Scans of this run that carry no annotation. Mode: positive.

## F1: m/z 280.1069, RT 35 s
- Large (over 10%): 150.059,104.054,133.032,84.045,216.069,130.051
- Small (up to 10%): 262.076,280.110,151.059,136.077,168.065,122.059,152.061,180.066

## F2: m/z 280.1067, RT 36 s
- Large (over 10%): 150.059,84.044,133.032,104.053,216.069,262.075,130.049,151.061,280.106
- Small (up to 10%): 152.054,134.039,170.061,136.075,102.053

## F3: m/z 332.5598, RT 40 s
- Large (over 10%): 123.056,136.064,149.058,137.061,97.028,222.026,132.100,313.126
- Small (up to 10%): 207.102,98.030,149.080,151.091,116.069,313.187

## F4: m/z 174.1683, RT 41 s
- Large (over 10%): 156.140,174.170,150.015,168.025
- Small (up to 10%): 80.997,159.078,102.063,114.087,102.093,140.951,156.118,84.960,126.013,162.033

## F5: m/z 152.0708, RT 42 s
- Large (over 10%): 152.073,110.061,107.025,133.033
- Small (up to 10%): 119.016,122.024,145.991,106.992,138.000,148.026,120.844

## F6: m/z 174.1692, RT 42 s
- Large (over 10%): 156.139,150.016,157.145,174.167,114.091
- Small (up to 10%): 150.052,155.879,159.858,157.127,87.067,170.064,128.064,132.004,149.113

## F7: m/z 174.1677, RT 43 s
- Large (over 10%): 156.139,174.169,158.004
- Small (up to 10%): 151.040,157.137,89.093,153.039,130.047,139.107,151.017,147.046,158.095,126.974,150.017

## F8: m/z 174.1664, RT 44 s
- Large (over 10%): 156.139,150.012,174.167,157.141,85.067
- Small (up to 10%): 160.045,134.125,127.093,148.021,146.999,122.016,132.006,89.942,152.961

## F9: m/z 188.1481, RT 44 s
- Large (over 10%): 145.135,86.095,128.108,146.139,188.145,163.940,164.995,181.953,118.941,169.134,146.964,135.970
- Small (up to 10%): 140.970,114.982

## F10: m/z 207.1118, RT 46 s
- Large (over 10%): 207.113,160.086,174.986,143.998,95.050,201.945,170.039,188.954,125.022,125.983,189.113,105.032,185.028,195.051

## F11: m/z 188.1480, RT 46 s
- Large (over 10%): 145.134,128.107,86.097,188.148,163.940,146.138
- Small (up to 10%): 169.133,145.927,119.945,183.174,167.024,162.062,124.992,123.946

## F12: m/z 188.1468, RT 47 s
- Large (over 10%): 145.134,128.108,188.149,86.095,181.961,119.022,182.018,169.127,142.129,169.097,172.096,114.087,119.947,87.955

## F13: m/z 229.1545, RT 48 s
- Large (over 10%): 229.158,219.022,177.021,154.895,86.097,163.941,188.929,195.080
- Small (up to 10%): 135.941,142.967,86.078,222.138,83.048,148.069

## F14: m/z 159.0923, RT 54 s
- Large (over 10%): 159.094,132.080,125.004,114.975,131.978,153.958,130.067,100.080,148.025
- Small (up to 10%): 77.003,130.981,115.024,117.943,140.954

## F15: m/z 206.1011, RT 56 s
- Large (over 10%): 188.072,146.061,189.075
- Small (up to 10%): 144.081,118.065,159.093,132.082,170.061,147.064,142.066,143.074,206.101,130.065,115.055

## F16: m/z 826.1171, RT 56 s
- Large (over 10%): 622.031,205.099,188.071,623.031
- Small (up to 10%): 146.061,206.104,624.027,331.957,540.015,621.913,203.057,393.962,473.036,189.070

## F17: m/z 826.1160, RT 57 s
- Large (over 10%): 622.028,205.098,623.033,188.071
- Small (up to 10%): 189.074,558.019,477.986,644.022,144.078,329.958,444.318,624.028,646.024,146.064

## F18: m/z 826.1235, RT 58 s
- Large (over 10%): 622.030,188.073,205.097
- Small (up to 10%): 623.041,393.973,146.057,206.100,540.001,160.075,204.974,309.952,558.013,624.029,395.969

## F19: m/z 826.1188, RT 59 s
- Large (over 10%): 622.031,205.100,623.033,188.071
- Small (up to 10%): 475.997,206.103,624.038,144.080,393.974,130.071,643.999,539.991,678.009,579.106

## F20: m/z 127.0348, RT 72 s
- Large (over 10%): 84.958,90.014,116.001,105.070,93.021,124.074,115.967

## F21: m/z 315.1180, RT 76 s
- Large (over 10%): 149.061,105.033,150.063
- Small (up to 10%): 270.098,229.014,148.883,216.969,232.220,198.959,227.080,310.819,189.052,252.939,145.048

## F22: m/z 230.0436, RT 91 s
- Large (over 10%): 230.046
- Small (up to 10%): 137.027,121.015,209.893,95.085,159.117,181.010,96.093,214.152

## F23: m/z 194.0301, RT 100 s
- Large (over 10%): 170.051,171.037,135.043,135.001,179.051,169.043,172.044,148.042,134.014,76.971,177.116,129.094,160.027,170.973

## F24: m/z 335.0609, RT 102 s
- Large (over 10%): 313.204,206.032,204.921,306.042,238.098,146.059,274.022,331.937,316.155,121.082,128.062,204.957,290.090,208.072

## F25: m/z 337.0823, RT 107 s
- Large (over 10%): 314.030,241.995,206.127,132.041,188.070,319.200,199.106,268.075,104.053,219.938,331.217,321.205,299.034,227.111

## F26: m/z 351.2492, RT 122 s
- Large (over 10%): 206.118,351.250,128.106,205.137,253.843,206.090
- Small (up to 10%): 317.147,315.095,98.098,151.099,165.017,175.109,220.124,286.083

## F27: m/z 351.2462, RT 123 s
- Large (over 10%): 206.119,351.249,207.121
- Small (up to 10%): 148.082,107.049,112.081,253.146,349.083,237.016,259.037,173.122,201.121,128.107,114.094

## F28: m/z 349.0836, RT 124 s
- Large (over 10%): 206.116,349.083,207.125
- Small (up to 10%): 202.195,333.227,234.012,251.060,201.126,206.249,239.083,297.108,86.100,178.048,261.073

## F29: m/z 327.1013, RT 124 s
- Large (over 10%): 222.059,327.103,285.091,180.050,239.082,144.067,309.087,281.092,269.134,282.100,184.047
- Small (up to 10%): 223.062,154.028,224.052

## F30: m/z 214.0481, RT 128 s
- Large (over 10%): 214.049,162.005,108.088
- Small (up to 10%): 184.050,201.088,125.951,185.026,202.020,130.027,145.002,167.954,86.097,183.065,137.008

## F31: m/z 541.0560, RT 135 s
- Large (over 10%): 271.033,156.014
- Small (up to 10%): 273.027,153.012,187.106,189.126,476.059,460.739,454.971,406.034,158.009,269.130,301.052,403.715

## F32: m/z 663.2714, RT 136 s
- Large (over 10%): 343.128,345.126,344.137
- Small (up to 10%): 459.080,483.113,257.107,347.310,249.077,558.133,612.486,401.987,405.989,487.183,547.086

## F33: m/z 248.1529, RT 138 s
- Large (over 10%): 248.153,225.090,226.094,155.121,229.202,210.071,226.062,243.089
- Small (up to 10%): 197.096,179.082,195.036,227.154,220.994,132.048

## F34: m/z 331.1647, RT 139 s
- Large (over 10%): 331.162,149.060
- Small (up to 10%): 250.049,306.135,271.116,213.163,318.812,241.004,300.005,185.176,125.064,101.107,329.028,302.011

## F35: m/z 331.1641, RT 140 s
- Large (over 10%): 331.162,149.059
- Small (up to 10%): 188.086,207.122,276.193,123.078,232.871,311.093,285.946,110.069,299.702,307.094,190.913,223.024

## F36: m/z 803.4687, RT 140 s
- Large (over 10%): 495.297,496.294,497.312,466.275,461.130
- Small (up to 10%): 581.562,554.522,681.900,464.519,645.661,253.091,641.757,372.923,601.893

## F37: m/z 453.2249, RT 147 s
- Large (over 10%): 453.227,451.263
- Small (up to 10%): 362.699,328.213,203.133,144.098,287.159,185.126,354.136,356.412,451.202,178.821,391.834,313.078

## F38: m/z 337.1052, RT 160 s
- Large (over 10%): 337.106,202.142
- Small (up to 10%): 297.039,335.192,156.100,215.021,82.065,220.083,239.031,205.100,263.111,319.147,335.133,129.103

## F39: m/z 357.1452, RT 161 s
- Large (over 10%): 357.144,229.034
- Small (up to 10%): 227.081,285.086,86.096,355.223,187.116,267.120,226.996,237.075,338.094,184.000,222.059,191.052

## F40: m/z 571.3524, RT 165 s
- Large (over 10%): 569.312,571.344
- Small (up to 10%): 206.119,247.167,120.069,277.184,541.170,352.435,419.104,367.156,260.944,483.166,408.725,500.999

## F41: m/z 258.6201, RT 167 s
- Large (over 10%): 197.084,230.096
- Small (up to 10%): 126.091,215.042,230.077,127.032,198.103,164.071,236.110,248.081,145.079,122.060,186.086,240.993

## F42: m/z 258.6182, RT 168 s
- Large (over 10%): 197.084,136.077,126.090,164.068,198.084
- Small (up to 10%): 124.076,186.108,230.102,175.089,125.080,234.955,197.056,230.076,210.085

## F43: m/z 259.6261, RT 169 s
- Large (over 10%): 197.084,230.094,136.076,127.031,166.087,186.102
- Small (up to 10%): 145.078,186.040,239.101,189.082,185.101,204.042,231.071,204.062

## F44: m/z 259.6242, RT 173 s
- Large (over 10%): 197.084,164.072,230.095,136.077,166.092
- Small (up to 10%): 124.077,186.103,138.088,176.091,184.096,127.034,198.091,229.097,244.099

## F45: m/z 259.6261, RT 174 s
- Large (over 10%): 197.084,164.069,126.091,230.097
- Small (up to 10%): 186.103,127.032,86.096,166.084,124.075,188.072,167.072,244.096,120.078,174.081

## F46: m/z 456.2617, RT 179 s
- Large (over 10%): 154.099,332.099,303.172
- Small (up to 10%): 315.092,182.089,160.074,98.061,397.695,180.102,416.786,155.100,420.333,381.179,449.011

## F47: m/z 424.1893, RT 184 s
- Large (over 10%): 180.102,303.169,304.171,339.219,181.107
- Small (up to 10%): 374.708,241.092,356.006,124.073,164.958,125.080,189.932,208.086,219.017

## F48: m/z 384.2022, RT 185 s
- Large (over 10%): 260.127,384.201,261.135,187.098,259.134,171.090,313.205,200.117
- Small (up to 10%): 89.059,201.111,303.174,312.190,169.074,257.133

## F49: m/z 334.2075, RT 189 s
- Large (over 10%): 334.208,317.175,260.941,288.933,319.126,116.076,263.082,332.206,125.022,187.023,300.976,303.997,267.061,185.092

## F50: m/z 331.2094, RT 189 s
- Large (over 10%): 331.211,329.185,149.060,105.033,127.083,177.065,288.154,271.205,293.092,317.195
- Small (up to 10%): 253.188,84.959,140.072,329.225

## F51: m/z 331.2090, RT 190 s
- Large (over 10%): 331.211,329.189
- Small (up to 10%): 223.030,318.048,174.096,321.686,129.016,170.101,290.889,95.084,316.193,301.740,119.081,159.115

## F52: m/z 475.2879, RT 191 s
- Large (over 10%): 229.155,473.137,459.237,207.127,165.083,398.672,256.094,213.190,149.049,283.128,201.122
- Small (up to 10%): 245.188,461.471,205.089

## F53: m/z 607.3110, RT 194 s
- Large (over 10%): 343.166,607.305,560.194,344.169,204.108,579.209,503.413,281.135,254.044,466.244,377.839,371.166,559.183,443.216

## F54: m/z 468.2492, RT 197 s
- Large (over 10%): 344.171,468.254,285.160,271.146,343.165,345.177,286.169,86.101,211.122,225.140,345.049,204.027,333.081,345.139

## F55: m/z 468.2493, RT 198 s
- Large (over 10%): 468.250,344.172,285.159,211.123,343.167,269.130,345.179,271.148,225.142,465.244,447.107
- Small (up to 10%): 146.062,297.142,344.111

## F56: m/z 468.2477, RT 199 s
- Large (over 10%): 344.173,468.251,285.163,345.173,211.122,343.165,466.231,197.110
- Small (up to 10%): 466.290,241.171,212.142,143.113,225.136,229.977

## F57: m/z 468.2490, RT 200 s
- Large (over 10%): 344.171,468.247,285.163,345.176,343.164,211.120,283.152
- Small (up to 10%): 212.125,225.134,271.142,466.237,399.151,466.295,98.098

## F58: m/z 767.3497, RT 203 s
- Large (over 10%): 519.195,767.344,520.208,765.328,521.210,569.000
- Small (up to 10%): 642.258,614.162,560.039,588.079,379.206,465.230,413.710,235.969

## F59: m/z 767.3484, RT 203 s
- Large (over 10%): 519.195,767.351,520.202,343.164
- Small (up to 10%): 765.336,643.290,164.073,642.272,570.487,501.194,200.038,606.649,478.182,611.733

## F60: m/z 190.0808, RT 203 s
- Large (over 10%): 130.065,172.081
- Small (up to 10%): 131.067,144.069,145.085,115.977,167.954,130.041,146.044,144.963,176.018

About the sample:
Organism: Homo sapiens
Mass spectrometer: impact
Method: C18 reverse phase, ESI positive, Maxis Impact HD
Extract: ethanol-water (9:1)
Clinical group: healthy
Time: day 6
Material: feces
Title: Malawi Legume Study
Keywords: Stool, metabolomics
MassIVE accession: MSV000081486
